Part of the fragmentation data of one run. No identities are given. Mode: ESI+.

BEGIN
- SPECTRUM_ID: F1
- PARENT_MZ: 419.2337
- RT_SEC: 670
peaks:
97.104 Th, 3.75
103.059 Th, 4.59
116.072 Th, 3.48
131.086 Th, 100.00
132.088 Th, 10.91
132.119 Th, 7.02
143.104 Th, 5.07
144.087 Th, 3.48
171.118 Th, 3.96
185.132 Th, 4.31
197.129 Th, 5.63
253.195 Th, 5.00
256.214 Th, 4.10
257.143 Th, 3.75
273.180 Th, 15.98
274.202 Th, 3.41
281.185 Th, 3.68
283.220 Th, 4.66
299.196 Th, 14.59
END

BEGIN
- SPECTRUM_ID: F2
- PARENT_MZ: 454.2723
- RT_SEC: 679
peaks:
95.088 Th, 8.64
115.076 Th, 3.70
119.083 Th, 3.05
123.118 Th, 4.77
131.085 Th, 78.66
132.090 Th, 15.21
151.113 Th, 19.59
159.109 Th, 3.05
169.120 Th, 15.12
171.116 Th, 5.11
185.128 Th, 4.51
197.133 Th, 3.35
215.102 Th, 3.09
217.130 Th, 5.41
223.207 Th, 3.22
225.164 Th, 4.38
226.177 Th, 4.86
281.188 Th, 5.11
299.200 Th, 100.00
300.200 Th, 23.41
300.246 Th, 5.41
359.224 Th, 5.97
END

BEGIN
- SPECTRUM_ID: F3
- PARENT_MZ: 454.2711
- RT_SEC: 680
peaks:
95.087 Th, 6.41
109.099 Th, 4.79
123.115 Th, 4.03
131.086 Th, 78.08
132.087 Th, 8.76
151.112 Th, 12.56
169.122 Th, 20.92
170.124 Th, 3.27
197.133 Th, 3.89
243.137 Th, 3.12
281.187 Th, 9.07
299.199 Th, 100.00
300.206 Th, 21.24
359.222 Th, 3.68
END

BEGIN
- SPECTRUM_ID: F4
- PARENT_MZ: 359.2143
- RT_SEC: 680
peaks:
91.052 Th, 7.90
95.087 Th, 25.98
105.069 Th, 5.24
123.115 Th, 8.51
131.085 Th, 100.00
132.088 Th, 17.11
133.100 Th, 11.73
143.084 Th, 13.95
145.101 Th, 9.82
151.113 Th, 6.49
157.103 Th, 17.27
169.104 Th, 5.74
171.119 Th, 5.99
183.119 Th, 6.74
185.133 Th, 16.31
197.130 Th, 11.23
211.175 Th, 5.99
225.164 Th, 6.04
253.189 Th, 6.19
281.181 Th, 8.46
299.201 Th, 50.68
300.201 Th, 12.94
END

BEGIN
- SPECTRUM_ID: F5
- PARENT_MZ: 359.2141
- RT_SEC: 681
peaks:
81.068 Th, 6.84
91.054 Th, 15.17
93.069 Th, 7.34
95.086 Th, 22.81
107.084 Th, 8.41
123.121 Th, 9.10
129.067 Th, 7.41
131.085 Th, 100.00
132.088 Th, 18.47
143.086 Th, 18.51
145.099 Th, 6.18
151.110 Th, 6.49
157.101 Th, 11.87
158.100 Th, 5.99
159.114 Th, 8.14
169.103 Th, 5.95
183.116 Th, 11.52
185.135 Th, 6.18
197.131 Th, 12.06
281.190 Th, 6.53
299.200 Th, 39.82
300.204 Th, 12.37
END

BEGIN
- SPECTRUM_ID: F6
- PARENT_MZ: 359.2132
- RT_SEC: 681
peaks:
91.054 Th, 10.24
93.069 Th, 10.24
95.085 Th, 27.27
105.067 Th, 7.59
123.114 Th, 10.28
129.068 Th, 7.17
131.086 Th, 100.00
132.089 Th, 16.21
133.106 Th, 6.86
143.085 Th, 11.76
145.100 Th, 11.27
151.115 Th, 5.31
157.103 Th, 13.13
169.102 Th, 11.04
171.118 Th, 5.73
183.117 Th, 5.93
197.131 Th, 15.76
225.164 Th, 11.31
253.194 Th, 7.69
281.191 Th, 9.93
299.201 Th, 55.37
300.202 Th, 16.63
END

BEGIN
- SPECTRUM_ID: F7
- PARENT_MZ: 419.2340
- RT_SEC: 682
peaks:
91.054 Th, 3.39
131.086 Th, 100.00
132.088 Th, 13.51
145.099 Th, 3.29
157.101 Th, 5.21
273.187 Th, 8.03
281.190 Th, 3.05
299.201 Th, 13.93
END

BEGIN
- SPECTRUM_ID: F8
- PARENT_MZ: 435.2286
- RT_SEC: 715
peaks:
81.071 Th, 13.37
95.087 Th, 23.28
109.065 Th, 12.42
117.069 Th, 36.11
129.069 Th, 47.29
131.086 Th, 15.38
145.065 Th, 14.36
147.079 Th, 58.45
151.114 Th, 24.30
159.079 Th, 14.97
169.118 Th, 12.34
173.098 Th, 13.16
199.112 Th, 16.86
251.180 Th, 21.18
269.189 Th, 44.48
270.189 Th, 14.60
279.173 Th, 30.35
287.200 Th, 33.40
297.185 Th, 100.00
298.189 Th, 25.59
315.196 Th, 73.34
316.200 Th, 19.04
END

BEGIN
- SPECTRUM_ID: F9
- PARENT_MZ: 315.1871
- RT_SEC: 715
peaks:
69.073 Th, 13.77
81.070 Th, 29.74
83.084 Th, 19.13
95.087 Th, 14.32
105.070 Th, 62.65
107.047 Th, 100.00
107.087 Th, 24.05
117.069 Th, 21.86
123.115 Th, 21.20
129.070 Th, 29.30
131.084 Th, 19.24
133.100 Th, 19.02
143.088 Th, 18.69
145.103 Th, 21.64
159.083 Th, 14.54
169.102 Th, 15.19
171.115 Th, 27.00
181.100 Th, 19.35
185.131 Th, 18.36
195.118 Th, 18.36
209.124 Th, 17.48
297.185 Th, 19.35
END

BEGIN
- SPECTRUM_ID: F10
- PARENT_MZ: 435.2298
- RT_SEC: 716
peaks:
81.070 Th, 12.37
95.085 Th, 20.12
107.050 Th, 14.89
117.070 Th, 40.31
123.115 Th, 11.83
129.070 Th, 43.85
131.086 Th, 15.75
145.067 Th, 21.81
147.079 Th, 58.45
151.112 Th, 23.91
173.095 Th, 17.02
195.119 Th, 13.72
199.111 Th, 19.24
213.127 Th, 15.33
251.177 Th, 28.52
269.189 Th, 43.36
279.174 Th, 31.18
287.201 Th, 19.56
297.183 Th, 100.00
298.189 Th, 21.57
315.195 Th, 75.34
316.197 Th, 16.09
END

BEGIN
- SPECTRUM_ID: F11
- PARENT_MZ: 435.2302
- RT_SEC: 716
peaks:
95.085 Th, 20.02
107.049 Th, 11.86
117.070 Th, 35.13
123.116 Th, 14.20
129.069 Th, 49.05
131.085 Th, 19.54
145.063 Th, 20.43
147.079 Th, 52.34
151.111 Th, 26.32
169.118 Th, 12.20
171.114 Th, 15.83
185.130 Th, 14.38
195.115 Th, 12.26
199.113 Th, 17.26
251.180 Th, 20.31
269.189 Th, 43.73
279.176 Th, 34.28
287.203 Th, 19.86
297.184 Th, 100.00
298.187 Th, 23.91
315.196 Th, 76.86
316.199 Th, 21.88
END

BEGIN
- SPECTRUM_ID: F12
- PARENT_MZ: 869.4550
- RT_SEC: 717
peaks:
297.185 Th, 21.20
298.189 Th, 5.54
315.196 Th, 100.00
316.199 Th, 21.58
333.205 Th, 4.43
357.208 Th, 10.13
375.216 Th, 57.52
376.218 Th, 14.18
435.237 Th, 42.29
436.241 Th, 12.95
END

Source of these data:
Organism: Eremophila hughesii
Mass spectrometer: micrOTOF-Q II
Setting: eremean
Phylogenetic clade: h12
Material: leaf extract
Project: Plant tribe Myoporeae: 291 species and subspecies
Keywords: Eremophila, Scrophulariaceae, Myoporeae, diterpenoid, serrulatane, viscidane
